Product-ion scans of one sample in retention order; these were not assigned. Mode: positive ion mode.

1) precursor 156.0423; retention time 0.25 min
1. 156.042/100
2. 74.097/18
3. 130.063/12
4. 110.071/7
5. 112.052/2
6. 96.969/2
7. 98.919/2
8. 96.922/1
9. 75.100/1
10. 131.066/1

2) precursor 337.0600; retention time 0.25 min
1. 96.922/100
2. 337.061/49
3. 80.948/24
4. 82.945/20
5. 204.024/13
6. 112.896/8
7. 132.003/8
8. 279.055/7
9. 98.919/7
10. 140.068/7
11. 90.977/6
12. 162.050/6
13. 203.077/6
14. 150.977/6
15. 135.003/6
16. 164.930/5
17. 175.045/4
18. 164.029/4
19. 247.066/4
20. 280.092/4
21. 221.018/3
22. 138.053/3
23. 217.056/3
24. 146.019/3
25. 160.034/3
26. 233.051/3
27. 162.112/3
28. 221.087/3

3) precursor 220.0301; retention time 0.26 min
1. 104.107/100
2. 90.977/23
3. 162.050/22
4. 82.945/14
5. 164.029/5
6. 177.061/4
7. 159.050/3
8. 160.034/3
9. 203.054/2
10. 80.948/2
11. 120.003/2
12. 83.022/1
13. 62.982/1

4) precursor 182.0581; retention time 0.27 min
1. 182.058/100
2. 125.021/13
3. 100.112/2
4. 136.076/1
5. 140.068/1
6. 123.044/1
7. 165.054/1

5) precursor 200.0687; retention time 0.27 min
1. 140.995/100
2. 200.071/79
3. 80.948/50
4. 82.945/37
5. 102.091/9
6. 164.930/7
7. 90.976/6
8. 134.020/6
9. 141.998/6
10. 84.911/5
11. 142.995/4
12. 160.034/4
13. 84.960/3
14. 62.060/3
15. 132.987/3
16. 62.982/3
17. 129.104/3
18. 140.068/3
19. 156.078/3
20. 136.996/2
21. 142.088/2
22. 155.008/2
23. 72.082/2
24. 70.066/2
25. 112.077/2

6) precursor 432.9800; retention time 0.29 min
1. 396.999/100
2. 112.896/15
3. 80.948/14
4. 398.001/12
5. 114.893/9
6. 82.945/7
7. 359.044/6
8. 135.003/6
9. 398.999/6
10. 96.922/4
11. 337.061/4
12. 375.017/3
13. 191.040/3
14. 164.930/2
15. 215.964/2
16. 269.048/2
17. 198.865/2
18. 138.907/1
19. 256.825/1
20. 98.919/1
21. 196.882/1
22. 200.041/1
23. 180.907/1
24. 244.874/1
25. 199.994/1

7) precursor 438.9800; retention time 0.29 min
1. 403.007/100
2. 381.023/14
3. 80.948/11
4. 404.011/11
5. 112.896/10
6. 96.922/9
7. 207.014/6
8. 135.003/5
9. 402.958/5
10. 199.991/4
11. 114.893/4
12. 150.977/4
13. 62.982/3
14. 191.043/3
15. 82.945/3
16. 207.054/2
17. 164.930/2
18. 98.920/2
19. 255.032/2
20. 382.023/2
21. 160.062/2
22. 405.014/2
23. 335.020/1
24. 323.019/1
25. 293.097/1
26. 222.892/1
27. 206.894/1
28. 254.823/1

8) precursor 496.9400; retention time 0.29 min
1. 403.007/100
2. 80.948/28
3. 112.896/27
4. 460.966/24
5. 381.022/17
6. 135.003/15
7. 82.945/15
8. 114.893/14
9. 207.014/13
10. 96.922/13
11. 404.010/11
12. 150.979/8
13. 191.040/8
14. 462.962/6
15. 198.865/5
16. 203.052/5
17. 207.050/4
18. 353.030/4
19. 199.991/4
20. 164.930/4
21. 98.920/3
22. 461.978/3
23. 200.862/3
24. 196.868/3
25. 138.908/3
26. 256.823/2
27. 399.006/2
28. 62.983/2

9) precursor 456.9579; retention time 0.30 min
1. 359.043/100
2. 96.922/53
3. 112.896/45
4. 418.981/42
5. 98.919/27
6. 269.048/20
7. 80.948/16
8. 114.893/15
9. 360.046/14
10. 150.977/12
11. 420.980/12
12. 389.973/11
13. 345.984/11
14. 419.985/10
15. 162.050/10
16. 207.015/9
17. 199.991/8
18. 337.063/8
19. 135.003/7
20. 287.058/7
21. 291.972/6
22. 132.003/6
23. 396.994/6
24. 164.931/6
25. 381.024/6
26. 82.945/6
27. 166.953/5
28. 301.041/4

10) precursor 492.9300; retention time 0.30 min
1. 418.982/100
2. 80.948/82
3. 396.997/80
4. 112.896/79
5. 135.003/38
6. 114.893/32
7. 359.043/29
8. 375.012/28
9. 403.008/26
10. 96.922/20
11. 420.982/18
12. 419.985/18
13. 82.945/18
14. 381.021/16
15. 196.868/15
16. 198.862/12
17. 337.061/9
18. 150.979/8
19. 98.920/8
20. 191.043/8
21. 147.115/8
22. 254.827/7
23. 256.825/6
24. 269.053/6
25. 138.907/5
26. 418.931/4
27. 434.960/4
28. 360.048/4

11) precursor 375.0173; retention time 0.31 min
1. 375.017/100
2. 80.948/18
3. 135.003/13
4. 285.021/10
5. 303.032/7
6. 112.896/3
7. 82.945/3
8. 196.868/2
9. 96.922/2
10. 114.893/2
11. 317.016/1
12. 205.973/1
13. 210.992/1
14. 329.017/1
15. 215.968/1
16. 164.932/1
17. 315.071/1
18. 331.023/1
19. 357.012/1
20. 154.971/1
21. 273.026/1
22. 84.081/1
23. 339.000/1
24. 191.041/1

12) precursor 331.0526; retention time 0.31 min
1. 331.053/100
2. 287.054/14
3. 243.065/10
4. 225.054/9
5. 96.922/6
6. 269.043/5
7. 305.065/4
8. 56.965/4
9. 199.075/4
10. 98.919/4
11. 211.069/3
12. 150.979/3
13. 164.931/3
14. 211.997/2
15. 288.057/2
16. 261.076/2
17. 164.025/2
18. 287.126/2
19. 211.108/2
20. 82.946/2
21. 149.070/1
22. 125.109/1
23. 180.906/1
24. 135.005/1
25. 80.949/1
26. 244.073/1
27. 201.058/1
28. 181.068/1

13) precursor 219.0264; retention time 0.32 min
1. 85.029/100
2. 162.053/45
3. 86.097/21
4. 82.946/20
5. 172.955/19
6. 159.068/14
7. 203.053/13
8. 150.979/13
9. 72.082/12
10. 84.082/12
11. 60.082/11
12. 74.061/11
13. 90.978/10
14. 144.104/10
15. 86.033/9
16. 177.064/8
17. 190.966/7
18. 90.056/7
19. 84.045/6
20. 159.053/6
21. 118.088/5
22. 130.052/5
23. 56.050/5
24. 130.088/5
25. 80.949/5
26. 102.056/5
27. 70.066/5
28. 62.983/5

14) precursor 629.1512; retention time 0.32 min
1. 337.061/100
2. 315.079/16
3. 338.064/13
4. 204.024/6
5. 279.056/3
6. 203.077/3
7. 247.066/2
8. 316.082/2
9. 217.055/2
10. 132.003/2
11. 221.087/2
12. 339.068/2
13. 233.050/1
14. 138.053/1

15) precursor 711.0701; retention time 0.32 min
1. 315.079/100
2. 353.035/67
3. 375.017/66
4. 337.061/49
5. 112.896/14
6. 711.070/14
7. 316.088/12
8. 359.049/11
9. 114.894/10
10. 331.059/9
11. 376.026/9
12. 354.045/9
13. 204.027/9
14. 418.989/9
15. 285.026/8
16. 403.010/6
17. 203.078/6
18. 96.922/4
19. 269.049/4
20. 396.999/4
21. 338.071/4
22. 257.077/3
23. 279.059/3
24. 182.045/3
25. 377.025/3
26. 233.055/3
27. 132.004/3
28. 486.314/2

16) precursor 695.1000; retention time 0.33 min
1. 315.079/100
2. 359.043/76
3. 337.061/53
4. 403.007/23
5. 269.048/17
6. 112.896/11
7. 316.083/10
8. 695.093/10
9. 204.025/10
10. 360.046/9
11. 353.039/8
12. 338.070/7
13. 199.993/6
14. 287.063/6
15. 114.894/6
16. 331.058/6
17. 132.004/4
18. 315.045/3
19. 301.041/3
20. 381.026/3
21. 396.997/2
22. 203.079/2
23. 182.045/2
24. 138.054/2
25. 404.015/2
26. 389.977/2
27. 255.035/2
28. 257.077/2

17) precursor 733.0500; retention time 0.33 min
1. 315.079/100
2. 112.897/19
3. 353.042/16
4. 359.049/15
5. 397.006/15
6. 375.023/14
7. 114.894/7
8. 331.057/6
9. 257.077/6
10. 337.066/6
11. 316.086/6
12. 112.890/5
13. 159.076/4
14. 418.990/4
15. 269.053/4
16. 315.045/4
17. 104.108/4
18. 381.031/3
19. 441.969/3
20. 126.005/3
21. 158.201/3
22. 115.846/3
23. 51.903/2

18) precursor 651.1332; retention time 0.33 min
1. 315.079/100
2. 359.043/49
3. 316.082/12
4. 269.048/6
5. 360.046/6
6. 287.058/3
7. 389.973/2
8. 199.990/2
9. 182.042/2
10. 337.061/2
11. 257.073/2
12. 317.084/2
13. 204.025/1
14. 345.982/1
15. 301.038/1

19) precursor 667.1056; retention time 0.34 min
1. 375.016/100
2. 315.079/54
3. 331.053/19
4. 376.019/13
5. 316.088/6
6. 377.016/5
7. 324.002/4
8. 315.044/3
9. 374.950/3
10. 332.062/3
11. 353.040/2
12. 367.998/2
13. 389.981/2
14. 303.037/2
15. 405.954/2
16. 485.314/2
17. 112.897/2
18. 337.067/2
19. 359.049/2
20. 285.025/1

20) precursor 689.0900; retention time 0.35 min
1. 353.035/100
2. 315.079/90
3. 396.998/36
4. 354.039/16
5. 337.067/13
6. 316.083/11
7. 324.005/7
8. 389.982/7
9. 331.060/6
10. 355.040/6
11. 367.996/5
12. 257.079/2
13. 375.023/2
14. 398.004/2
15. 264.990/2
16. 114.894/2
17. 463.434/2
18. 263.045/2
19. 323.969/2
20. 91.893/1
21. 136.027/1

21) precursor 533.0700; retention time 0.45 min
1. 324.001/100
2. 264.987/44
3. 367.991/29
4. 325.009/14
5. 239.009/12
6. 369.110/11
7. 280.011/10
8. 368.997/8
9. 251.985/7
10. 158.961/7
11. 281.994/6
12. 222.047/6
13. 240.057/6
14. 207.993/5
15. 283.001/5
16. 196.977/5
17. 238.004/5
18. 265.994/4
19. 236.972/4
20. 222.956/2
21. 106.051/2
22. 182.997/2
23. 122.939/2
24. 197.001/2
25. 181.953/2
26. 200.972/2
27. 210.052/2
28. 120.082/2

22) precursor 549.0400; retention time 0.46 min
1. 339.981/100
2. 383.966/58
3. 120.082/26
4. 346.013/13
5. 280.964/12
6. 302.022/10
7. 324.005/10
8. 112.101/10
9. 210.052/9
10. 340.983/8
11. 264.057/8
12. 166.087/7
13. 205.975/7
14. 205.784/6
15. 266.911/6
16. 96.864/6
17. 109.893/5

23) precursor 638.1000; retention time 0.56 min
1. 160.060/100
2. 293.097/76
3. 132.065/36
4. 294.104/10
5. 161.065/9
6. 399.882/3
7. 180.234/2
8. 347.023/2
9. 84.117/2
10. 73.002/2

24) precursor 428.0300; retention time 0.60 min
1. 136.062/100
2. 331.051/23
3. 348.077/12
4. 287.059/7
5. 137.067/4
6. 243.068/4
7. 284.860/3
8. 192.982/3
9. 349.080/3
10. 256.882/3
11. 194.823/3
12. 70.066/2

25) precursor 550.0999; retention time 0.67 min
1. 188.071/100
2. 205.097/35
3. 146.060/15
4. 189.074/12
5. 302.018/9
6. 346.009/9
7. 347.015/5
8. 206.101/5
9. 112.100/4
10. 188.047/3
11. 159.093/3
12. 144.083/2
13. 132.082/1

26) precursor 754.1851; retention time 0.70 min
1. 188.071/100
2. 205.097/58
3. 346.008/17
4. 302.023/12
5. 189.076/11
6. 146.062/9
7. 206.103/4
8. 112.100/3
9. 347.021/2

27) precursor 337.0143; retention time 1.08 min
1. 215.087/100
2. 267.045/85
3. 197.077/79
4. 311.034/61
5. 142.000/35
6. 285.059/31
7. 293.027/26
8. 154.000/25
9. 116.967/22
10. 127.076/16
11. 156.015/13
12. 315.889/13
13. 249.038/13
14. 195.026/13
15. 312.039/12
16. 268.051/12
17. 120.082/12
18. 127.983/9
19. 166.088/9
20. 269.046/9
21. 183.026/9
22. 216.090/9
23. 209.954/8
24. 199.057/7
25. 266.056/7
26. 214.092/7
27. 155.002/7
28. 70.066/7

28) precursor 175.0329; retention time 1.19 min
1. 128.953/100
2. 146.964/91
3. 125.004/67
4. 135.947/47
5. 153.958/40
6. 175.035/28
7. 151.940/26
8. 102.056/25
9. 55.935/25
10. 88.969/24
11. 106.993/21
12. 125.963/21
13. 158.964/17
14. 158.005/14
15. 139.041/14
16. 107.952/12
17. 97.009/11
18. 70.066/10
19. 90.949/10
20. 133.929/8
21. 92.901/7
22. 144.968/7
23. 116.072/7
24. 126.957/7
25. 106.980/7
26. 60.057/5
27. 70.959/5
28. 146.062/4

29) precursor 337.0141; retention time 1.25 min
1. 267.045/100
2. 215.087/89
3. 311.033/61
4. 197.079/50
5. 142.000/40
6. 116.967/32
7. 195.025/20
8. 70.066/15
9. 249.036/13
10. 268.050/13
11. 285.058/13
12. 315.888/11
13. 156.014/11
14. 293.028/11
15. 213.017/8
16. 275.896/7
17. 84.924/7

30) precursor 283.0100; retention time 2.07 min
1. 265.980/100
2. 223.970/87
3. 267.978/87
4. 225.968/63
5. 143.073/25
6. 117.057/21
7. 266.984/13
8. 224.974/10
9. 237.002/6
10. 187.063/5
11. 158.086/5
12. 223.950/4
13. 267.951/4
14. 238.999/4
15. 195.979/3
16. 169.054/3
17. 267.938/3
18. 225.947/3
19. 209.994/3
20. 265.941/3
21. 283.011/3
22. 145.054/2
23. 223.940/2
24. 197.977/2
25. 131.074/1
26. 221.994/1
27. 211.992/1
28. 89.060/1

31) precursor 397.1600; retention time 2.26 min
1. 397.160/100
2. 361.182/3
3. 70.066/1
4. 362.189/1

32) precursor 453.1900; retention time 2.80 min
1. 453.186/100
2. 413.272/18
3. 86.097/5
4. 140.877/5
5. 128.865/5

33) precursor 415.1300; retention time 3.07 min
1. 415.125/100
2. 347.863/14
3. 375.857/12
4. 89.060/5
5. 393.866/5
6. 181.088/3
7. 263.227/3
8. 80.055/3
9. 372.777/3
10. 120.083/2
11. 193.043/2

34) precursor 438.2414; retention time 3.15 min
1. 438.239/100
2. 212.119/30
3. 134.061/8
4. 409.357/6
5. 91.055/5
6. 223.028/4
7. 119.062/4
8. 101.063/4
9. 107.002/4
10. 53.980/3

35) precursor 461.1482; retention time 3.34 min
1. 415.142/100
2. 341.106/33
3. 416.145/29
4. 131.003/9
5. 342.113/9
6. 149.013/4
7. 415.091/4
8. 417.156/4
9. 397.138/3
10. 112.991/3
11. 303.092/3
12. 117.150/2
13. 285.084/2
14. 225.047/2
15. 410.898/2
16. 265.786/2
17. 147.104/2

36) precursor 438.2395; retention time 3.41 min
1. 438.238/100
2. 212.118/80
3. 420.226/15
4. 134.062/12
5. 213.125/11
6. 217.035/10
7. 119.062/9
8. 199.024/9
9. 245.153/5
10. 421.238/4
11. 276.116/2
12. 116.879/2
13. 134.052/2
14. 270.218/2
15. 85.078/2
16. 94.066/2
17. 81.071/2
18. 57.076/2

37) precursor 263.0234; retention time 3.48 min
1. 133.065/100
2. 196.018/73
3. 209.997/57
4. 258.018/49
5. 240.007/48
6. 55.935/44
7. 122.073/41
8. 214.032/21
9. 212.988/21
10. 228.011/18
11. 263.027/15
12. 257.063/8
13. 194.976/8
14. 134.069/8
15. 179.017/7
16. 121.066/7
17. 197.023/7
18. 259.024/7
19. 219.177/6
20. 132.103/6
21. 241.015/5
22. 90.948/5
23. 178.009/5
24. 116.054/5
25. 72.938/5
26. 105.070/4
27. 88.975/4
28. 167.135/4

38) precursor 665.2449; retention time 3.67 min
1. 315.101/100
2. 315.138/95
3. 188.071/88
4. 233.091/39
5. 333.114/23
6. 232.087/12
7. 205.099/11
8. 101.024/11
9. 316.102/10
10. 316.140/9
11. 269.095/8
12. 215.083/7
13. 334.115/7
14. 393.107/7
15. 189.075/7
16. 552.048/7
17. 411.885/6
18. 308.078/6
19. 186.931/6

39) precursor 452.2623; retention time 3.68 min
1. 209.117/100
2. 135.080/67
3. 210.123/24
4. 267.161/13
5. 413.271/8
6. 136.085/7
7. 319.030/7
8. 272.894/6
9. 295.924/6
10. 235.753/5
11. 70.906/5

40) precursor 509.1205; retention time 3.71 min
1. 270.197/100
2. 121.101/42
3. 199.112/27
4. 271.204/24
5. 184.076/22
6. 255.177/12
7. 444.151/8
8. 171.119/6
9. 242.206/6
10. 213.166/4
11. 93.070/4
12. 215.825/3
13. 59.042/3

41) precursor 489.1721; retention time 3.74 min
1. 443.141/100
2. 425.131/35
3. 444.145/27
4. 172.945/23
5. 190.956/23
6. 345.181/16
7. 407.128/16
8. 363.186/10
9. 154.933/7
10. 195.961/6
11. 426.141/5
12. 445.147/5
13. 123.044/5
14. 370.093/4
15. 203.010/4
16. 117.999/4
17. 354.101/4
18. 197.995/4
19. 178.228/4
20. 89.060/4
21. 114.069/4
22. 100.952/4
23. 80.111/3
24. 134.883/3
25. 63.999/3
26. 50.979/3

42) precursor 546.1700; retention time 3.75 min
1. 211.931/100
2. 113.964/89
3. 343.135/82
4. 131.976/45
5. 441.102/39
6. 213.969/37
7. 234.947/35
8. 423.101/20
9. 464.129/20
10. 344.144/20
11. 213.935/19
12. 154.992/17
13. 231.983/16
14. 236.951/9
15. 231.944/9
16. 115.965/8
17. 443.147/7
18. 361.150/7
19. 442.111/7
20. 465.131/7
21. 229.944/6
22. 424.103/6
23. 345.140/5
24. 253.198/5
25. 89.060/5
26. 116.003/4
27. 212.933/4
28. 156.992/4

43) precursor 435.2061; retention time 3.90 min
1. 435.206/100
2. 204.044/75
3. 124.087/54
4. 117.056/21
5. 209.117/20
6. 206.157/19
7. 246.149/16
8. 139.112/14
9. 135.082/11
10. 93.058/11
11. 264.162/9
12. 156.013/9
13. 188.146/8
14. 205.049/8
15. 214.162/7
16. 204.140/6
17. 202.161/4
18. 312.129/4
19. 132.082/4
20. 95.086/4
21. 251.130/4
22. 148.077/4
23. 108.045/3
24. 89.060/3
25. 232.171/3
26. 184.075/3
27. 294.119/3
28. 81.071/3

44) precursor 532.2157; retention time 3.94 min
1. 445.156/100
2. 195.959/92
3. 172.943/91
4. 190.953/77
5. 213.969/76
6. 427.146/41
7. 154.932/24
8. 446.169/24
9. 428.158/16
10. 415.313/16
11. 486.191/13
12. 347.191/7
13. 136.923/6
14. 468.178/6
15. 365.204/5
16. 76.040/5
17. 218.978/4
18. 409.143/4
19. 104.109/3
20. 78.916/3

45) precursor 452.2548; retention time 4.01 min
1. 452.256/100
2. 212.118/97
3. 134.061/13
4. 213.123/12
5. 381.325/8
6. 434.249/7
7. 413.271/6
8. 308.044/5
9. 244.110/4
10. 124.982/4
11. 81.071/4
12. 195.096/4
13. 56.934/3
14. 50.963/3

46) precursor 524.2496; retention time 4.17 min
1. 285.184/100
2. 331.189/47
3. 267.173/45
4. 184.073/30
5. 286.192/26
6. 104.108/16
7. 243.141/14
8. 332.200/13
9. 461.223/12
10. 215.108/11
11. 268.180/7
12. 349.275/7
13. 197.099/5
14. 462.224/5
15. 303.198/4
16. 454.974/4
17. 311.279/3
18. 63.916/3
19. 57.975/2

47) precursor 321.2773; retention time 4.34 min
1. 209.151/100
2. 321.277/88
3. 226.957/12
4. 69.071/6
5. 163.040/6
6. 210.155/6
7. 288.102/6
8. 280.238/6
9. 109.103/6
10. 133.103/5
11. 101.936/5
12. 93.982/5

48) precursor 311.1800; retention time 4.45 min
1. 209.117/100
2. 237.112/72
3. 210.121/17
4. 255.122/16
5. 57.070/14
6. 238.114/13
7. 153.056/10
8. 248.904/9
9. 293.181/8
10. 269.114/5
11. 266.915/4
12. 181.051/4
13. 191.109/3
14. 73.029/3
15. 156.078/3
16. 192.913/3
17. 256.129/3
18. 57.068/3
19. 148.089/3
20. 111.045/2
21. 230.142/2
22. 123.117/2
23. 84.960/2
24. 220.908/2
25. 135.118/2
26. 60.892/2
27. 209.763/2
28. 55.055/1

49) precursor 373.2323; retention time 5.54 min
1. 327.226/100
2. 90.976/89
3. 328.229/24
4. 373.233/19
5. 329.239/4
6. 201.130/3
7. 184.076/3
8. 223.113/3
9. 106.051/3
10. 95.086/2
11. 83.086/2
12. 57.070/1
13. 109.102/1
14. 71.086/1
15. 97.102/1
16. 159.118/1
17. 81.070/1

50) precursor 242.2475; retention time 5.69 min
1. 242.251/100
2. 84.081/15
3. 69.070/13
4. 70.065/12
5. 83.086/10
6. 55.055/10
7. 57.070/9
8. 97.101/8
9. 226.180/8
10. 71.086/6
11. 95.086/5
12. 81.070/4
13. 142.159/4
14. 224.240/3
15. 85.102/2
16. 163.150/2
17. 67.055/2
18. 98.097/2
19. 109.102/2
20. 180.176/1
21. 111.118/1
22. 56.050/1
23. 197.192/1
24. 186.223/1
25. 225.108/1
26. 123.117/1
27. 85.085/1
28. 187.226/1

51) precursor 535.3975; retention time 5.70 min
1. 255.156/100
2. 256.159/15
3. 535.398/14
4. 339.250/4
5. 303.229/3
6. 69.070/2
7. 277.216/2
8. 81.070/2
9. 95.085/2
10. 143.070/2
11. 83.085/2
12. 501.394/2
13. 97.101/2
14. 93.070/1
15. 253.140/1
16. 67.054/1
17. 109.101/1
18. 107.086/1
19. 125.096/1
20. 55.054/1
21. 519.404/1
22. 483.383/1
23. 121.101/1

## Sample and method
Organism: Homo sapiens
Mass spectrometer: Q Exactive
Preparation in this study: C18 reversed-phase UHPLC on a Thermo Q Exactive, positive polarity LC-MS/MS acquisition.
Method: C18 RP-UHPLC, positive mode, Q Exactive
Material: blood plasma
Project: ONR HumanStudy
Keywords: Sleep
